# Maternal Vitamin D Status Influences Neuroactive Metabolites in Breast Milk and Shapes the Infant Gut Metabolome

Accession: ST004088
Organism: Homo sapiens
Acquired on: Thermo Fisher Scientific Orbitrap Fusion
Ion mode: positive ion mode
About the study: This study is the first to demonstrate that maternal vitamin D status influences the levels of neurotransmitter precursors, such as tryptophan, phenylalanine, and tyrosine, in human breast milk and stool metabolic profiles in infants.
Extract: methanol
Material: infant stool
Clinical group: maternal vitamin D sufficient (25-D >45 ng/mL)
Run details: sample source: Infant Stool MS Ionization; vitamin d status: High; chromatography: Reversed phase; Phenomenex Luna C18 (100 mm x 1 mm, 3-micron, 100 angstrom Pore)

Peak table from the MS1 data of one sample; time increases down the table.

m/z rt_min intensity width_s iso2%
508.3252 14.37 1.4e5 9 -
517.6690 14.37 8.8e4 8 -
527.0126 14.37 6.6e4 7 -
354.2850 14.37 5.1e4 10 -
267.1226 14.37 3.9e4 8 -
331.2090 14.37 3.9e4 12 -
518.9765 14.37 3.6e4 10 -
526.6692 14.37 2.9e4 6 -
321.1444 14.37 2.4e4 15 -
521.3277 14.37 2.1e4 4 -
502.6498 14.38 9.9e4 10 -
532.3444 14.38 9.5e4 8 -
335.1600 14.38 8.6e4 13 -
541.6881 14.38 5.0e4 7 -
513.3009 14.38 4.5e4 9 -
509.2710 14.38 2.9e4 10 -
576.3944 14.38 1.8e4 11 -
303.1339 14.38 7.2e4 13 -
524.9868 14.38 4.2e4 8 -
510.3114 14.38 3.5e4 9 -
198.1489 14.38 3.1e4 10 -
533.9962 14.38 2.6e4 7 -
504.6356 14.38 2.5e4 11 -
529.6221 14.38 1.8e4 10 -
523.6113 14.39 2.4e4 9 -
150.0805 14.39 2.1e4 36 -
551.0318 14.39 1.9e4 4 -
512.3184 14.40 8.6e4 10 -
207.1240 14.40 2.6e4 11 -
513.6356 14.40 2.6e4 8 -
530.3581 14.40 2.0e4 8 -
336.1634 14.40 2.0e4 13 -
517.3251 14.41 1.3e5 10 -
547.0198 14.41 8.2e4 9 -
510.6455 14.41 2.2e4 8 -
273.1393 14.41 1.8e4 8 -
523.0005 14.42 1.4e5 9 -
524.6523 14.42 5.5e4 9 -
556.3633 14.43 5.5e4 9 -
525.3212 14.43 1.9e4 10 -
371.3288 14.44 6.4e4 28 -
538.6215 14.44 4.4e4 7 -
527.3279 14.44 3.6e4 10 -
534.3305 14.44 2.2e4 8 -
549.0059 14.44 2.2e4 11 -
524.0036 14.44 1.9e4 11 -
532.0005 14.45 1.3e5 10 -
539.3277 14.45 5.8e4 8 -
403.2243 14.45 4.4e4 8 -
512.6527 14.45 3.4e4 9 -
519.3106 14.45 2.8e4 10 -
563.3468 14.45 2.7e4 12 -
562.6981 14.45 2.6e4 8 -
274.7032 14.45 2.3e4 13 -
537.6759 14.46 1.4e5 10 -
561.6952 14.46 8.3e4 10 -
547.3541 14.46 7.9e4 9 -
547.6885 14.46 3.4e4 11 -
552.9620 14.46 3.2e4 9 -
538.2868 14.46 3.0e4 9 -
544.2975 14.46 2.6e4 9 -
214.1801 14.46 2.6e4 7 -
548.6718 14.46 2.0e4 10 -
552.6858 14.47 1.2e5 10 -
533.6515 14.47 3.8e4 9 -
139.0179 14.47 2.7e4 199 -
553.9651 14.47 2.1e4 11 -
568.3067 14.47 2.0e4 11 -
546.6759 14.48 1.3e5 10 -
389.2069 14.48 5.8e4 12 -
304.1576 14.48 5.2e4 8 -
527.9763 14.48 4.3e4 9 -
554.6716 14.48 3.6e4 6 -
553.3544 14.48 2.5e4 11 -
570.6957 14.48 2.0e4 3 -
258.1611 14.49 1.2e5 9 -
571.0385 14.49 5.0e4 9 -
246.1611 14.49 4.9e4 10 -
548.3272 14.49 3.9e4 9 -
542.0032 14.49 3.7e4 7 -
542.6516 14.49 3.6e4 10 -
369.2424 14.49 2.9e4 8 -
537.3894 14.49 1.8e4 8 -
562.3533 14.49 1.8e4 9 -
553.0201 14.50 6.1e4 10 -
554.0029 14.50 6.1e4 10 -
585.7141 14.50 3.9e4 9 -
568.0297 14.50 2.7e4 10 -
558.6374 14.50 2.0e4 8 -
552.3513 14.51 1.4e5 11 -
541.6691 14.51 9.9e4 10 -
405.2634 14.51 8.9e4 9 -
387.2528 14.51 4.5e4 8 -
567.9723 14.51 2.7e4 9 -
301.1182 14.52 6.0e4 7 -
184.0814 14.52 5.7e4 10 -
562.3638 14.52 4.1e4 9 -
557.3269 14.52 3.7e4 10 -
536.6620 14.52 3.5e4 8 -
542.9857 14.52 2.5e4 9 -
578.0223 14.52 2.5e4 12 -
351.2317 14.52 2.1e4 9 -
553.6315 14.52 1.9e4 11 -
228.1359 14.54 2.9e4 9 -
567.6374 14.54 2.6e4 10 -
561.3510 14.55 1.4e5 11 -
155.0468 14.55 1.2e5 9 -
333.1444 14.55 5.0e4 8 -
551.3376 14.55 4.4e4 10 -
563.0023 14.55 4.0e4 9 -
205.0600 14.55 3.1e4 9 -
317.1495 14.55 2.8e4 8 -
578.3564 14.55 2.4e4 7 -
123.0404 14.56 8.8e4 43 -
576.3706 14.56 8.3e4 10 -
591.0458 14.56 7.7e4 9 -
127.0155 14.56 3.6e4 8 -
557.6612 14.56 2.9e4 11 -
151.0352 14.56 2.7e4 44 -
592.6974 14.56 2.4e4 10 -
573.6481 14.56 2.0e4 10 -
323.2063 14.56 1.8e4 13 -
581.7018 14.57 1.4e5 10 -
568.6783 14.57 6.6e4 9 -
600.3894 14.57 4.2e4 8 -
577.6777 14.57 3.5e4 10 -
601.0578 14.57 2.5e4 8 -
605.7213 14.58 6.1e4 8 -
583.6881 14.58 5.1e4 9 -
568.6403 14.58 1.8e4 11 -
615.0645 14.59 3.9e4 6 -
574.3158 14.59 1.9e4 9 -
576.0263 14.60 1.3e5 11 -
572.0020 14.60 3.8e4 9 -
578.0115 14.60 3.4e4 7 -
435.0164 14.60 3.2e4 12 -
582.7049 14.60 2.7e4 8 -
588.3233 14.60 2.6e4 7 -
593.0319 14.60 1.9e4 11 -
590.7017 14.61 1.0e5 10 -
583.3535 14.61 6.0e4 10 -
592.3531 14.61 3.8e4 9 -
600.7237 14.61 3.5e4 6 -
587.0120 14.61 2.6e4 10 -
601.6870 14.61 2.3e4 10 -
602.9986 14.61 2.2e4 7 -
582.3128 14.61 1.9e4 12 -
607.3729 14.61 1.8e4 8 -
598.0290 14.61 5.7e4 9 -
566.0128 14.61 4.1e4 10 -
606.0446 14.61 3.3e4 8 -
434.7653 14.61 2.9e4 11 -
597.3230 14.61 2.3e4 10 -
611.3867 14.62 1.1e5 11 -
630.0743 14.62 3.5e4 8 -
446.0229 14.63 5.8e4 10 -
586.0291 14.63 3.6e4 9 -
601.3528 14.63 2.4e4 8 -
445.7720 14.64 6.3e4 8 -
612.0553 14.64 3.1e4 9 -
622.0479 14.64 2.1e4 9 -
456.7785 14.65 8.3e4 9 -
611.7211 14.65 6.5e4 11 -
620.3965 14.65 6.0e4 9 -
612.7040 14.65 5.9e4 9 -
580.6881 14.65 4.0e4 10 -
586.6772 14.65 2.6e4 12 -
637.0575 14.65 2.5e4 4 -
319.1287 14.65 2.2e4 7 -
457.5309 14.65 2.0e4 12 -
596.9880 14.65 2.0e4 10 -
167.0128 14.65 1.9e4 92 -
603.3333 14.65 1.8e4 9 -
605.3770 14.66 9.3e4 10 -
644.4149 14.66 3.3e4 8 -
607.0285 14.66 3.3e4 6 -
450.0286 14.66 2.7e4 8 -
611.6632 14.66 2.1e4 9 -
616.0274 14.66 2.0e4 10 -
630.4082 14.67 2.2e4 10 -
457.0294 14.68 7.6e4 9 -
620.7308 14.68 6.2e4 10 -
627.3794 14.68 4.5e4 10 -
611.0524 14.68 1.4e5 9 -
614.3766 14.68 1.3e5 10 -
461.0351 14.68 4.2e4 10 -
461.2859 14.68 3.6e4 9 -
368.2407 14.68 2.9e4 13 -
600.7047 14.68 2.8e4 10 -
621.7034 14.68 2.6e4 8 -
626.6736 14.68 2.4e4 7 -
450.2795 14.68 2.4e4 8 -
607.7074 14.68 2.4e4 9 -
644.7493 14.68 2.3e4 9 -
625.7276 14.69 1.3e5 10 -
629.0519 14.69 1.0e5 10 -
640.4029 14.69 9.8e4 10 -
620.0521 14.69 9.7e4 8 -
457.2801 14.69 4.6e4 8 -
629.7396 14.69 4.0e4 9 -
359.3268 14.69 2.4e4 7 -
275.7111 14.69 1.9e4 12 -
467.7849 14.70 1.2e5 9 -
635.0717 14.70 7.5e4 6 -
634.7275 14.70 6.2e4 10 -
627.7137 14.70 4.5e4 9 -
130.1227 14.70 4.0e4 13 -
472.5433 14.70 3.0e4 10 -
617.6737 14.70 1.9e4 12 -
616.3620 14.70 1.8e4 11 -
642.3888 14.71 3.1e4 10 -
478.7916 14.72 1.1e5 10 -
468.0358 14.72 1.0e5 9 -
635.3948 14.72 2.0e4 4 -
472.0417 14.73 6.3e4 9 -
483.2990 14.73 4.4e4 11 -
635.0607 14.73 3.9e4 8 -
476.2979 14.73 2.3e4 9 -
479.0423 14.74 1.0e5 10 -
643.7273 14.74 6.6e4 10 -
472.2925 14.74 5.0e4 11 -
649.7468 14.74 4.1e4 10 -
642.0544 14.74 3.3e4 9 -
490.5503 14.74 2.4e4 11 -
217.2355 14.75 2.3e4 8 -
476.5492 14.75 1.8e4 10 -
483.0481 14.76 5.0e4 9 -
354.2508 14.76 2.9e4 16 -
252.6352 14.76 2.5e4 9 -
487.3048 14.76 2.3e4 9 -
507.0753 14.76 2.1e4 12 -
649.4028 14.77 3.5e4 11 -
479.5436 14.77 3.0e4 9 -
390.2535 14.77 2.8e4 11 -
442.3160 14.78 5.6e4 8 -
505.5626 14.78 2.9e4 8 -
487.5555 14.78 2.3e4 10 -
489.7980 14.78 1.1e5 10 -
353.2475 14.78 9.8e4 16 -
494.0545 14.78 4.8e4 9 -
644.3958 14.78 3.5e4 9 -
498.3114 14.78 2.7e4 6 -
509.5687 14.78 2.2e4 9 -
498.5620 14.78 2.0e4 7 -
519.2273 14.78 2.0e4 7 -
490.0490 14.79 1.1e5 9 -
500.8045 14.79 1.1e5 10 -
494.3053 14.79 4.0e4 9 -
506.8247 14.79 2.1e4 8 -
152.0165 14.80 3.4e4 12 -
649.7357 14.80 2.6e4 9 -
198.2216 14.80 2.2e4 10 -
525.0893 14.80 1.9e4 11 -
501.0553 14.81 1.1e5 9 -
144.1383 14.81 5.4e4 10 -
516.0676 14.81 4.1e4 13 -
509.3179 14.81 2.7e4 9 -
513.5744 14.81 2.1e4 8 -
517.8310 14.81 2.0e4 8 -
501.3061 14.82 6.4e4 9 -
505.3119 14.83 4.4e4 7 -
512.5631 14.83 3.2e4 9 -
511.8108 14.84 1.0e5 11 -
518.0817 14.84 2.7e4 9 -
300.1992 14.84 2.2e4 6 -
516.5693 14.84 2.2e4 10 -
523.0683 14.85 8.7e4 11 -
512.0618 14.86 1.1e5 10 -
523.3189 14.86 6.0e4 10 -
329.2798 14.87 6.9e4 8 -
516.3184 14.87 4.6e4 9 -
527.0741 14.87 4.0e4 8 -
434.3110 14.87 3.1e4 8 -
520.5751 14.87 2.1e4 9 -
520.3239 14.87 1.9e4 11 -
505.0610 14.88 4.1e4 11 -
527.3247 14.88 3.7e4 8 -
371.3289 14.89 5.2e4 31 -
281.7111 14.89 2.8e4 10 -
387.2528 14.89 2.2e4 9 -
522.8175 14.90 8.5e4 12 -
545.0813 14.90 6.0e4 10 -
538.3313 14.90 2.7e4 10 -
423.2739 14.90 2.1e4 14 -
534.0749 14.91 7.5e4 10 -
533.8240 14.91 7.4e4 10 -
534.5761 14.91 2.2e4 12 -
587.2856 14.92 1.3e5 10 -
538.0803 14.92 2.3e4 11 -
469.3521 14.93 1.9e4 17 -
389.2069 14.93 2.6e4 10 -
259.1689 14.94 7.0e4 9 -
478.3370 14.94 2.9e4 8 -
545.5827 14.94 2.6e4 8 -
549.0871 14.94 2.1e4 8 -
544.8305 14.95 6.0e4 9 -
549.3379 14.95 2.0e4 10 -
555.8367 14.96 4.9e4 11 -
274.2740 14.96 4.2e4 10 -
448.2269 14.96 4.2e4 12 -
214.2165 14.96 2.3e4 11 -
561.8568 14.96 2.0e4 8 -
556.0876 14.97 5.2e4 10 -
545.3322 14.98 4.0e4 12 -
269.1747 14.99 3.0e4 8 -
567.3448 14.99 2.9e4 9 -
571.3504 14.99 1.9e4 13 -
363.1650 15.00 2.1e4 7 -
560.0932 15.00 1.9e4 9 -
578.1007 15.01 4.0e4 7 -
230.2478 15.01 1.9e4 7 -
391.2226 15.01 1.4e5 10 -
567.0943 15.01 4.6e4 11 -
470.2281 15.01 4.1e4 13 -
566.8432 15.01 3.8e4 10 -
542.2890 15.06 4.4e4 7 -
577.8497 15.06 2.6e4 9 -
589.1072 15.06 2.2e4 9 -
588.8565 15.07 2.1e4 12 -
600.1135 15.07 1.8e4 10 -
260.2584 15.09 3.9e4 9 -
453.2302 15.09 3.9e4 36 -
174.9567 15.12 2.4e4 143 -
589.3580 15.12 1.8e4 6 -
405.2634 15.13 3.6e4 23 -
585.2699 15.14 1.1e5 9 -
282.7189 15.16 2.6e4 11 -
435.3102 15.17 6.0e4 13 -
453.3207 15.18 1.0e5 9 -
375.2480 15.19 2.4e4 12 -
387.2528 15.20 1.1e5 8 -
369.2424 15.20 2.8e4 11 -
601.3508 15.20 2.4e4 8 -
200.2373 15.21 2.3e4 7 -
371.3335 15.22 2.6e4 3 -
460.3266 15.23 1.9e4 9 -
587.2855 15.24 1.4e5 9 7
629.3567 15.25 6.2e4 9 -
578.4155 15.25 2.6e4 9 -
371.3289 15.27 5.2e4 5 -
125.0961 15.28 6.0e4 20 -
272.1767 15.29 2.4e4 10 -
240.1805 15.29 2.0e4 31 -
212.2373 15.30 1.1e5 9 -
384.2954 15.30 3.8e4 14 -
485.3468 15.30 2.0e4 9 -
403.0923 15.30 3.0e4 13 -
299.1389 15.32 1.8e4 7 -
296.1768 15.33 8.4e4 9 -
258.2427 15.33 4.9e4 9 -
423.2739 15.33 2.1e4 9 -
367.2691 15.36 9.9e4 13 -
302.2148 15.36 7.7e4 8 -
412.3266 15.36 3.3e4 12 -
609.3271 15.36 1.2e5 11 11
389.2508 15.36 3.4e4 12 -
536.3212 15.37 5.7e4 9 -
316.2845 15.39 7.1e4 7 -
492.2774 15.41 2.1e4 9 -
555.3091 15.42 3.2e4 10 -
293.1958 15.42 2.7e4 13 -
467.3363 15.42 6.4e4 9 -
371.3289 15.42 5.5e4 7 -
483.2518 15.42 5.3e4 7 -
469.3520 15.42 2.0e4 9 -
260.1767 15.45 3.3e4 9 -
272.2583 15.46 3.2e4 7 -
442.3159 15.46 2.7e4 7 -
518.2235 15.47 3.4e4 10 -
353.2474 15.47 3.3e4 8 -
516.2078 15.49 1.9e4 9 -
244.2634 15.49 2.5e4 11 -
288.2896 15.50 3.7e4 19 -
459.2519 15.50 3.0e4 8 -
129.0546 15.53 8.4e4 5 -
136.0182 15.53 2.6e4 3 -
464.3003 15.54 3.6e4 6 -
529.7829 15.55 2.2e4 10 -
136.0180 15.57 5.9e4 2 -
484.2438 15.57 2.6e4 7 -
455.3363 15.57 2.6e4 8 -
179.1066 15.58 3.6e4 14 -
145.1416 15.59 2.2e4 8 -
136.0321 15.59 2.0e4 2 -
129.0547 15.63 7.7e4 7 -
137.0209 15.63 5.9e4 16 -
139.0206 15.64 3.3e4 18 -
544.3047 15.66 2.3e4 8 -
407.2790 15.67 1.4e5 21 -
334.2951 15.67 6.1e4 9 -
568.3294 15.67 3.8e4 8 -
538.3564 15.67 1.9e4 8 -
425.2895 15.67 3.9e4 8 -
137.0185 15.67 3.3e4 18 -
136.0326 15.67 1.9e4 5 -
480.3526 15.68 4.7e4 8 -
605.2961 15.68 4.4e4 17 -
537.3530 15.69 5.7e4 8 -
390.2637 15.69 2.9e4 7 -
315.1338 15.71 4.3e4 8 -
